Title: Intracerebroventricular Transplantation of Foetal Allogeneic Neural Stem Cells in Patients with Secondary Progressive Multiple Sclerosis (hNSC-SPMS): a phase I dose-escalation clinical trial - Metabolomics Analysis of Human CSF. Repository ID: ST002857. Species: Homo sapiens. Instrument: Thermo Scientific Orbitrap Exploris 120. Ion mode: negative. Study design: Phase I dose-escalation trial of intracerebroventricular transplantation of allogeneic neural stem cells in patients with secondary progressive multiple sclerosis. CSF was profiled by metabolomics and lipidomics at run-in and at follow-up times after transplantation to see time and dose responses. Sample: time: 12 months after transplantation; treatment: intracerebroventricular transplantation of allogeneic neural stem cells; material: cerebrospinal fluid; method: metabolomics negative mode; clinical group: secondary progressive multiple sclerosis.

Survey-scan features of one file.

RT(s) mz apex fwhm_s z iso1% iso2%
45 328.984 3.7e6 7 - - -
45 113.022 3.4e6 6 - - -
45 396.972 2.7e6 7 - - -
45 368.977 2.1e6 7 - - -
45 680.958 1.6e6 6 1 31 -
45 99.006 1.1e7 7 1 2 -
45 181.009 8.5e6 7 1 5 -
45 478.975 2.3e6 7 1 16 -
45 518.967 1.4e6 7 1 13 -
47 450.980 2.0e6 7 - - -
47 410.987 5.2e6 7 - - -
47 492.991 3.8e6 7 1 13 -
47 574.994 3.3e6 7 - - -
47 532.983 2.4e6 7 1 14 -
47 598.955 1.6e6 6 - - -
49 286.974 1.9e6 7 1 5 -
49 232.966 1.7e6 9 - - -
50 204.971 3.0e6 4 1 4 1
54 130.087 2.5e6 1 1 7 -
81 201.026 4.0e6 36 1 6 -
105 187.010 2.9e6 35 - - -
106 203.083 4.7e6 1 1 12 -
107 179.057 4.0e6 1 1 7 -
108 187.007 1.4e7 1 1 8 4
110 248.080 4.6e6 1 2 25 -
110 171.103 1.5e6 2 1 9 -
110 161.046 3.0e6 1 1 5 6
110 179.057 2.5e6 1 1 6 7
110 187.134 1.8e6 1 1 11 -
111 227.041 1.8e6 1 - - -
111 369.174 1.7e6 1 1 22 4
112 299.044 1.9e6 4 1 5 10
112 447.134 1.6e6 1 1 20 -
112 239.078 2.5e7 6 1 7 6
113 285.083 9.3e6 6 1 7 7
113 299.099 7.9e6 6 1 7 7
113 240.077 2.4e6 6 1 11 5
113 261.098 2.2e6 1 1 10 -
113 307.104 1.4e6 1 - - -
114 242.176 8.0e6 2 1 14 -
114 254.001 1.2e7 1 1 9 65
114 275.054 5.4e6 5 1 5 39
114 218.024 4.4e6 1 1 12 32
114 207.106 1.6e6 4 - - -
115 223.028 4.8e7 1 1 5 10
115 241.039 1.7e7 1 1 5 9
115 224.028 7.1e6 1 1 6 -
115 287.044 3.0e6 1 - - -
115 242.038 2.6e6 1 - - -
115 277.016 2.0e6 1 - - -
116 165.041 1.4e8 1 1 4 7
116 225.062 3.4e7 1 1 7 7
116 166.040 1.5e7 1 1 4 3
116 239.060 1.1e7 1 1 6 11
116 211.046 1.1e7 1 1 5 8
116 149.010 1.0e7 1 - - -
116 299.026 3.9e6 2 1 3 15
116 226.062 3.5e6 1 1 10 -
116 277.184 3.2e6 1 1 15 5
116 240.059 1.7e6 1 - - -
116 261.098 5.8e6 1 1 13 8
116 307.104 3.1e6 1 1 9 8
117 223.028 1.0e8 1 1 5 10
117 241.039 3.3e7 1 1 5 10
117 224.028 1.5e7 1 1 6 6
117 221.121 1.1e7 11 - - -
117 297.153 7.7e6 1 1 17 4
117 242.039 5.1e6 1 1 6 6
117 287.044 3.0e6 1 - - -
117 265.148 1.5e8 1 1 13 4
117 207.106 1.8e6 4 1 11 6
117 291.200 2.2e6 1 1 15 -
118 311.169 1.6e7 1 1 17 4
119 309.174 2.8e6 1 1 15 -
120 353.200 2.0e6 1 1 18 -
120 207.106 1.6e6 3 - - -
120 325.184 1.3e7 1 1 20 4
120 149.061 1.4e6 1 1 9 -
120 293.179 5.4e7 1 1 15 4
120 215.165 2.6e6 1 1 13 -
120 177.077 4.6e6 1 1 6 8
120 317.037 1.9e6 1 - - -
121 363.042 1.4e6 1 1 20 13
121 339.200 7.4e6 1 1 20 5
122 299.026 3.2e6 2 1 3 14
122 293.176 2.7e6 1 1 16 -
122 226.062 1.6e6 1 - - -
122 343.213 1.5e6 1 1 21 -
122 301.060 4.0e6 1 1 4 8
122 224.032 1.4e6 1 - - -
122 373.045 4.1e6 2 1 21 15
123 315.076 2.7e6 1 - - -
123 223.028 3.8e7 1 1 5 10
123 224.028 6.0e6 1 1 6 7
123 321.211 3.8e6 1 1 20 -
123 816.576 2.6e6 10 1 52 -
123 375.024 2.5e6 1 1 27 22
123 802.560 1.6e6 11 1 49 -
123 255.055 1.5e6 1 - - -
124 297.047 9.8e7 2 - - -
